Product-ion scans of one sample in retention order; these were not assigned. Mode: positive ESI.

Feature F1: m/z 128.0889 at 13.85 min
59.0313 [7]
62.9899 [11]
77.0417 [96]
79.0208 [5]
81.0002 [17]
93.0366 [36]
96.9952 [6]
105.0730 [100]
111.0914 [4]
128.0890 [8]

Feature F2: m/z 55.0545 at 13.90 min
53.0025 [18]
53.0389 [33]
55.0545 [100]

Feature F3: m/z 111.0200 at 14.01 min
57.9351 [3]
69.0700 [2]
70.0652 [3]
78.9988 [3]
87.0040 [10]
88.0041 [73]
96.0094 [3]
97.0094 [100]
106.0146 [16]
109.0274 [3]

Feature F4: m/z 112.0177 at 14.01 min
70.0652 [5]
70.9418 [7]
71.0604 [4]
79.9965 [4]
88.0043 [5]
89.0018 [77]
97.0094 [7]
98.0072 [100]
107.0125 [14]
110.0254 [5]

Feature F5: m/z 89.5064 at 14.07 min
55.9347 [17]
72.0443 [4]
72.0807 [10]
72.9371 [53]
74.9976 [5]
77.9985 [6]
87.0040 [100]

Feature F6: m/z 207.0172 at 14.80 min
115.9640 [100]
116.9717 [2]
133.9746 [42]
138.9801 [3]
142.9749 [2]
156.9904 [7]
158.0104 [4]
165.9908 [13]
184.0016 [29]
184.0725 [2]

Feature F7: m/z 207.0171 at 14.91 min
115.9640 [100]
116.9715 [2]
133.9746 [44]
138.9794 [2]
142.9747 [2]
156.9905 [6]
158.0109 [4]
165.9911 [12]
184.0014 [30]
184.0731 [2]

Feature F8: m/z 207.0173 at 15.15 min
115.9640 [100]
116.9717 [2]
133.9745 [45]
138.9801 [2]
142.9751 [4]
156.9897 [6]
158.0108 [5]
165.9909 [14]
184.0014 [30]

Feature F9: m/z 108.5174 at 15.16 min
67.0292 [46]
67.0545 [35]
68.0495 [100]
81.0446 [54]
81.0697 [33]
82.0652 [78]
86.0063 [79]
97.9299 [29]

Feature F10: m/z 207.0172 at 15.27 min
115.9640 [100]
116.9717 [2]
133.9745 [44]
138.9799 [2]
142.9749 [3]
155.9959 [2]
156.9904 [6]
158.0109 [3]
165.9907 [15]
184.0014 [32]

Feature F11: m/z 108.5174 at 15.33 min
67.0290 [34]
67.0542 [50]
68.0496 [78]
82.0650 [76]
86.0064 [100]

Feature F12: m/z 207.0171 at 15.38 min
115.9640 [100]
116.9717 [2]
133.9746 [46]
138.9802 [2]
142.9747 [3]
156.9905 [4]
158.0110 [5]
165.9909 [12]
184.0015 [29]
207.0177 [2]

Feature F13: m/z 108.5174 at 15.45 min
67.0292 [30]
67.0543 [29]
68.0495 [100]
81.0449 [40]
82.0650 [73]
86.0063 [81]
92.0495 [25]

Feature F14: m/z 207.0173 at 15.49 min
92.0798 [3]
115.9640 [100]
116.9716 [2]
133.9747 [46]
138.9803 [2]
142.9749 [3]
156.9908 [7]
158.0115 [3]
165.9908 [12]
184.0014 [34]

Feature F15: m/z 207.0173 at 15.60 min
115.9640 [100]
116.9717 [3]
133.9746 [45]
138.9803 [2]
142.9746 [3]
156.9910 [5]
158.0109 [4]
165.9908 [13]
184.0015 [31]
207.0174 [2]

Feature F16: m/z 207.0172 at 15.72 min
115.9640 [100]
116.9719 [3]
133.9746 [46]
138.9801 [3]
142.9750 [3]
156.9900 [5]
158.0106 [4]
165.9907 [13]
184.0013 [34]
184.0744 [1]

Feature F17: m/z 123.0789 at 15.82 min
59.0665 [6]
82.0525 [100]
82.8748 [7]

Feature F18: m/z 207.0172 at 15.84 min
98.9608 [1]
115.9640 [100]
116.9718 [2]
133.9747 [40]
138.9790 [1]
142.9753 [3]
156.9906 [6]
158.0111 [4]
165.9911 [10]
184.0015 [27]

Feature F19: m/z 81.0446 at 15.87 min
52.0184 [2]
53.0388 [2]
54.0342 [100]
79.0541 [5]
81.0448 [43]

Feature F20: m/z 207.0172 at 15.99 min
115.9640 [100]
116.9715 [3]
125.9725 [1]
133.9746 [41]
138.9801 [2]
142.9751 [4]
156.9901 [5]
158.0106 [3]
165.9906 [12]
184.0014 [31]

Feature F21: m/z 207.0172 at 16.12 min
115.9640 [100]
116.9718 [3]
133.9746 [41]
138.9797 [2]
142.9753 [2]
156.9907 [6]
158.0109 [3]
165.9909 [11]
184.0014 [29]
207.0188 [2]

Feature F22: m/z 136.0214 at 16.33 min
95.0608 [3]
109.0759 [4]
136.0215 [100]

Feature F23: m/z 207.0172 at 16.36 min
115.9640 [100]
116.9718 [2]
133.9746 [43]
138.9802 [1]
142.9752 [3]
156.9906 [7]
158.0108 [4]
165.9911 [13]
184.0016 [31]

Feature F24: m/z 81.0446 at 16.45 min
54.0341 [100]
79.0541 [29]
81.0452 [82]

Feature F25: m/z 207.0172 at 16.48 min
92.0809 [2]
115.9639 [100]
116.9718 [3]
133.9745 [46]
138.9799 [3]
142.9750 [4]
156.9904 [7]
158.0106 [3]
165.9907 [15]
184.0013 [30]

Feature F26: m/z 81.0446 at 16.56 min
51.0027 [1]
54.0341 [100]
79.0540 [3]
81.0448 [44]

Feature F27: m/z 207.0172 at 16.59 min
74.9375 [1]
115.9640 [100]
116.9720 [3]
133.9746 [42]
138.9801 [3]
142.9747 [3]
156.9906 [6]
158.0110 [4]
165.9908 [13]
184.0014 [30]

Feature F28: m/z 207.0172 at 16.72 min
115.9639 [100]
116.9717 [3]
133.9745 [43]
138.9803 [2]
142.9748 [3]
156.9904 [6]
158.0108 [4]
165.9909 [12]
184.0013 [31]
207.0169 [2]

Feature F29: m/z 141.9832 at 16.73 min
59.9304 [18]
77.9407 [1]
100.9565 [5]
118.9673 [100]
141.9834 [4]

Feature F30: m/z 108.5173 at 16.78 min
67.0541 [37]
68.0496 [100]
81.0450 [61]
82.0652 [51]
84.0975 [35]
86.0066 [42]
92.0493 [48]

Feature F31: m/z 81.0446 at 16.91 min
54.0342 [100]
79.0542 [3]
81.0448 [52]

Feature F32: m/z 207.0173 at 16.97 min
115.9640 [100]
116.9720 [3]
133.9746 [48]
138.9796 [2]
142.9750 [5]
150.8341 [1]
156.9900 [7]
158.0111 [4]
165.9909 [15]
184.0016 [37]

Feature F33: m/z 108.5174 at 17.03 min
67.0543 [65]
72.9205 [44]
86.0061 [100]

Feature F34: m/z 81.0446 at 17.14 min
54.0341 [100]
79.0540 [25]
81.0454 [78]

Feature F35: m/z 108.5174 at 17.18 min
55.0438 [33]
64.0423 [30]
67.0543 [49]
68.0498 [100]
80.0495 [41]
81.0447 [45]
82.0651 [60]
86.0063 [46]
95.8652 [36]

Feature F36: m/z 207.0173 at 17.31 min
115.9640 [100]
116.9718 [3]
124.9637 [1]
133.9746 [44]
138.9797 [2]
142.9753 [3]
156.9899 [5]
158.0108 [5]
165.9909 [14]
184.0016 [32]

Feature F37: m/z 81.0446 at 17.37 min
54.0342 [100]
60.0455 [1]
72.0438 [2]
79.0541 [3]
81.0448 [51]

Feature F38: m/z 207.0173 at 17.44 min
115.9640 [100]
116.9719 [3]
133.9746 [48]
138.9802 [3]
142.9748 [3]
155.9946 [1]
156.9903 [6]
158.0108 [4]
165.9907 [11]
184.0014 [33]

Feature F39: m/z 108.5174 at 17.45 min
66.8891 [36]
68.0496 [100]
81.0447 [77]
82.0653 [100]
86.0064 [96]

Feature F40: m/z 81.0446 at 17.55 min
54.0341 [100]
72.9388 [6]
79.0541 [9]
81.0452 [61]

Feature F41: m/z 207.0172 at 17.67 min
115.9640 [100]
116.9713 [2]
133.9746 [50]
138.9804 [2]
142.9749 [4]
156.9904 [7]
158.0110 [3]
165.9907 [13]
184.0015 [40]
207.0165 [2]

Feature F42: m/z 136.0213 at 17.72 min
51.9116 [1]
51.9287 [1]
136.0215 [100]

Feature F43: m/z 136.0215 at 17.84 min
136.0215 [100]
136.0518 [2]
136.0617 [13]
136.0865 [2]
136.1119 [12]

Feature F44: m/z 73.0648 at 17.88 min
55.0545 [100]
73.0649 [33]

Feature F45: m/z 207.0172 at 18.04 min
115.9640 [100]
116.9718 [3]
124.9638 [1]
133.9746 [46]
138.9797 [2]
142.9749 [3]
156.9905 [6]
158.0110 [4]
165.9909 [13]
184.0015 [33]

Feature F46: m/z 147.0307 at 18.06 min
55.9347 [2]
64.9274 [10]
97.0076 [4]
105.9537 [4]
122.0192 [4]
123.9644 [69]
124.0149 [100]
128.9508 [8]
142.0255 [16]
147.0309 [7]

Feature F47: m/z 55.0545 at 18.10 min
51.0233 [2]
53.0026 [20]
53.0389 [38]
55.0545 [100]

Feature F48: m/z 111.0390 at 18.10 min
57.9351 [3]
72.9369 [2]
78.9987 [2]
87.0040 [18]
88.0041 [66]
90.9476 [1]
96.0092 [4]
97.0095 [100]
106.0147 [15]
109.0277 [3]

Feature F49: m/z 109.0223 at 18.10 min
67.0543 [5]
67.9350 [13]
70.9417 [3]
74.9975 [3]
77.0008 [4]
84.0028 [3]
86.0063 [100]
88.9521 [3]
95.0116 [24]
107.0299 [4]

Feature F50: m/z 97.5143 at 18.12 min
55.0546 [1]
55.9347 [20]
56.9425 [51]
56.9651 [100]
69.0336 [1]
72.9371 [74]
74.9529 [1]
74.9754 [1]
86.0063 [5]
90.9476 [36]

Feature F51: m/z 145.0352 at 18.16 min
62.9292 [10]
71.0491 [3]
97.0075 [7]
99.0440 [12]
103.9553 [3]
104.0081 [2]
121.9661 [62]
122.0191 [100]
127.0388 [4]
145.0353 [2]

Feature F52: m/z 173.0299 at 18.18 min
90.9031 [21]
99.0034 [6]
122.0192 [36]
131.9298 [36]
132.0036 [14]
148.9767 [6]
149.9404 [100]
149.9799 [9]
150.0141 [93]
167.9509 [8]

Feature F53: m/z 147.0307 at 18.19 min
55.9347 [4]
64.9274 [5]
88.9684 [2]
97.0077 [4]
122.0192 [4]
123.9644 [33]
124.0149 [100]
128.9507 [19]
142.0255 [17]
147.0308 [5]

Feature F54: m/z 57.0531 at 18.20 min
53.0025 [1]
57.0531 [100]

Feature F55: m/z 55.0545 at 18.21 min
53.0026 [18]
53.0389 [40]
55.0545 [100]

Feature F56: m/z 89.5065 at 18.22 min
55.9347 [11]
71.9294 [5]
72.0808 [5]
72.9371 [46]
77.9984 [4]
87.0040 [100]
88.0062 [1]

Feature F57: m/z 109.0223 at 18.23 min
67.0544 [8]
67.9350 [15]
70.9418 [4]
74.9975 [2]
77.0010 [5]
81.0699 [3]
86.0063 [100]
88.9522 [3]
95.0116 [27]
107.0297 [3]

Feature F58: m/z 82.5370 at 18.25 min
54.0423 [3]
55.0545 [23]
56.9651 [12]
58.9980 [13]
60.0218 [5]
62.0239 [4]
69.0269 [4]
71.0291 [100]
77.0083 [10]
80.0343 [52]

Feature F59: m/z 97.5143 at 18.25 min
55.9347 [18]
56.9425 [39]
56.9650 [100]
69.0336 [1]
70.0652 [1]
72.9371 [54]
74.9527 [1]
74.9754 [1]
86.0062 [4]
90.9476 [24]

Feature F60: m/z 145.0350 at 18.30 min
62.9292 [7]
71.0491 [2]
97.0076 [6]
99.0440 [11]
103.9554 [2]
104.0085 [1]
121.9661 [47]
122.0191 [100]
127.0388 [3]
145.0352 [2]

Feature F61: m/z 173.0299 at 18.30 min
90.9032 [16]
113.9634 [6]
122.0191 [33]
131.9297 [32]
132.0035 [13]
148.9768 [11]
149.9403 [93]
149.9784 [11]
150.0141 [100]
167.9509 [10]

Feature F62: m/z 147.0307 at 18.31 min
55.9347 [5]
64.9274 [5]
88.9682 [4]
97.0076 [3]
122.0193 [4]
123.9644 [33]
124.0149 [100]
128.9507 [25]
142.0255 [16]
147.0308 [5]

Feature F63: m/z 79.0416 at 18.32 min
50.0155 [3]
51.0233 [2]
52.0311 [9]
53.0025 [48]
54.0103 [3]
55.0182 [16]
56.9651 [35]
67.5100 [8]
76.5151 [8]
79.0416 [100]

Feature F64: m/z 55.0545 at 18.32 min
51.0232 [2]
52.2350 [1]
53.0025 [18]
53.0389 [37]
55.0545 [100]

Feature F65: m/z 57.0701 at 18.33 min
53.0025 [100]

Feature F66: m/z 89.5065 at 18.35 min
55.9347 [10]
71.9293 [10]
72.0808 [8]
72.9371 [48]
77.9986 [4]
87.0040 [100]

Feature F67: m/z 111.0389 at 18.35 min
55.0545 [2]
57.9350 [2]
69.9340 [3]
78.9987 [3]
87.0040 [17]
88.0041 [84]
96.0092 [5]
97.0094 [100]
106.0146 [11]
109.0277 [5]

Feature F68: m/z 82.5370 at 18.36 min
53.9095 [2]
55.0545 [16]
56.9651 [9]
58.9980 [16]
59.9988 [4]
60.0218 [5]
69.0273 [3]
71.0291 [100]
77.0085 [12]
80.0343 [46]

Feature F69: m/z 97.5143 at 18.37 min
55.9347 [18]
56.9425 [36]
56.9650 [100]
70.0651 [1]
72.9371 [50]
74.9752 [2]
86.0063 [4]
90.9476 [24]

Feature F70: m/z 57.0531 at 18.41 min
53.0026 [1]
57.0531 [100]

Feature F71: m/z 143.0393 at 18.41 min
72.9372 [5]
88.0229 [5]
90.9476 [4]
97.0075 [20]
102.0129 [4]
114.9647 [6]
118.9677 [6]
119.9683 [5]
120.0235 [100]
132.9759 [4]

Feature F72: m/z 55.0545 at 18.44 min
51.0234 [2]
53.0026 [17]
53.0389 [38]
55.0545 [100]

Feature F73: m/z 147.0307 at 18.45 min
55.9347 [10]
64.9274 [5]
88.9683 [6]
97.0076 [3]
122.0188 [4]
123.9644 [33]
124.0149 [100]
128.9507 [38]
142.0255 [16]
147.0307 [6]

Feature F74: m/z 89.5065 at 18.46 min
55.9347 [10]
68.9522 [2]
70.0651 [1]
71.9293 [11]
72.0446 [2]
72.0808 [13]
72.9371 [45]
74.9976 [1]
77.9986 [4]
87.0040 [100]

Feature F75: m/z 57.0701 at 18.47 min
53.0026 [100]

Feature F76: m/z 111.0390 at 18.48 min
55.0545 [3]
56.9650 [4]
69.9341 [4]
78.9988 [4]
87.0041 [17]
88.0042 [90]
96.0093 [4]
97.0095 [100]
106.0148 [13]
109.0279 [5]

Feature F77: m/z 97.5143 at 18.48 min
55.9347 [17]
56.9425 [31]
56.9651 [100]
72.9371 [44]
74.9754 [1]
86.0062 [3]
90.9476 [22]
95.0114 [1]

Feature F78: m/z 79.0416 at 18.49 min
52.0311 [10]
53.0025 [51]
55.0182 [19]
56.9651 [55]
58.5048 [2]
67.5100 [11]
71.0127 [3]
72.9371 [2]
76.5151 [13]
79.0416 [100]

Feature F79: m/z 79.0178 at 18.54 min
52.0311 [17]
53.0025 [78]
53.0389 [4]
53.9978 [4]
54.0104 [4]
55.0182 [25]
56.9651 [100]
67.5100 [24]
71.0129 [5]
76.5151 [21]

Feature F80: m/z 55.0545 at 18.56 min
51.0234 [1]
53.0025 [16]
53.0389 [38]
55.0545 [100]

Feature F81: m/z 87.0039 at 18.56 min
55.9347 [7]
59.0494 [4]
69.0701 [17]
70.0649 [5]
72.0447 [4]
72.9371 [100]
87.0040 [52]

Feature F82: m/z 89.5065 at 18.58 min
55.9347 [11]
60.9579 [2]
68.9521 [3]
71.0686 [4]
71.9293 [18]
72.0444 [3]
72.0808 [16]
72.9371 [52]
77.9985 [3]
87.0040 [100]

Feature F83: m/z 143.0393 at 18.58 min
72.9372 [4]
79.0178 [18]
88.0231 [21]
90.9478 [4]
97.0076 [21]
114.9662 [5]
118.9674 [3]
119.9509 [3]
120.0236 [100]
132.9756 [4]

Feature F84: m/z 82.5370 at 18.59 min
55.0546 [16]
56.9650 [4]
58.9981 [12]
59.9988 [2]
60.0219 [7]
71.0292 [100]
73.0645 [2]
77.0082 [11]
78.0093 [4]
80.0343 [44]

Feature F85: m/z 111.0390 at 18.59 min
55.0545 [4]
57.9350 [4]
69.9340 [7]
83.0491 [5]
83.0602 [4]
87.0040 [12]
88.0041 [80]
97.0095 [100]
106.0150 [10]
109.0278 [5]

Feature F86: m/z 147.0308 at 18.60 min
55.9347 [14]
64.9274 [5]
70.9581 [4]
88.9683 [11]
122.0190 [5]
123.9644 [41]
124.0149 [100]
128.9507 [57]
142.0255 [17]
147.0308 [4]

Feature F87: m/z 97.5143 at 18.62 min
55.9347 [17]
56.9425 [30]
56.9651 [100]
69.0336 [1]
70.0652 [1]
72.9371 [42]
74.9753 [2]
86.0064 [4]
90.9477 [20]

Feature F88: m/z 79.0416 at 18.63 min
51.0233 [2]
52.0311 [9]
53.0026 [50]
53.9977 [2]
55.0182 [17]
56.9651 [72]
67.5100 [17]
71.0129 [3]
76.5152 [21]
79.0417 [100]

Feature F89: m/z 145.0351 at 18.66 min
62.9293 [6]
71.0491 [4]
97.0075 [7]
99.0439 [14]
103.9554 [2]
104.0084 [2]
121.9661 [35]
122.0191 [100]
126.9555 [2]
127.0388 [4]

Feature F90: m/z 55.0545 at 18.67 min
51.0232 [2]
53.0025 [17]
53.0389 [35]
55.0545 [100]

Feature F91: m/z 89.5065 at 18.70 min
55.9346 [12]
70.0652 [3]
70.9580 [4]
71.0685 [3]
71.9293 [25]
72.0444 [5]
72.0807 [23]
72.9371 [56]
77.9987 [5]
87.0040 [100]

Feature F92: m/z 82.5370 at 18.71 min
55.0545 [13]
56.9652 [3]
58.9980 [12]
59.9988 [3]
60.0217 [6]
62.0236 [2]
69.0270 [5]
71.0291 [100]
77.0084 [12]
80.0343 [47]

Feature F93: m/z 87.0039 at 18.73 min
55.9347 [8]
59.0494 [4]
69.0699 [25]
70.0654 [4]
72.9371 [100]
87.0039 [41]

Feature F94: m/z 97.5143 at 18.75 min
55.9347 [22]
56.9425 [39]
56.9650 [100]
69.0335 [2]
70.0651 [2]
72.9371 [53]
74.9753 [1]
86.0063 [2]
90.9476 [24]

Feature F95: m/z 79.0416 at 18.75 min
52.0312 [7]
53.0025 [48]
54.0103 [2]
55.0181 [15]
56.9651 [84]
58.5048 [3]
67.5100 [22]
71.0128 [3]
76.5151 [24]
79.0416 [100]

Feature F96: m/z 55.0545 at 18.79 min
51.0233 [1]
53.0025 [15]
53.0389 [37]
55.0545 [100]

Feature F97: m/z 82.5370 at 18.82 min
55.0546 [16]
56.0497 [4]
58.9980 [12]
59.9988 [3]
69.0269 [7]
71.0291 [100]
77.0082 [9]
78.0090 [3]
80.0344 [34]
80.0574 [3]

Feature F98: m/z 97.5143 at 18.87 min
55.0546 [1]
55.9347 [29]
56.9425 [46]
56.9650 [100]
69.0335 [3]
70.0651 [2]
72.9371 [62]
74.9754 [2]
86.0062 [3]
90.9476 [30]

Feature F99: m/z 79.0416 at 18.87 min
51.0233 [2]
52.0310 [8]
53.0025 [46]
53.0389 [2]
54.0104 [2]
55.0181 [14]
56.9650 [100]
67.5099 [24]
76.5151 [22]
79.0416 [87]

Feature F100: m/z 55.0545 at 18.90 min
51.0231 [1]
53.0025 [16]
53.0389 [38]
55.0545 [100]

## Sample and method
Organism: Homo sapiens
Method: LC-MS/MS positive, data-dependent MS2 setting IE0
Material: cord serum
Project: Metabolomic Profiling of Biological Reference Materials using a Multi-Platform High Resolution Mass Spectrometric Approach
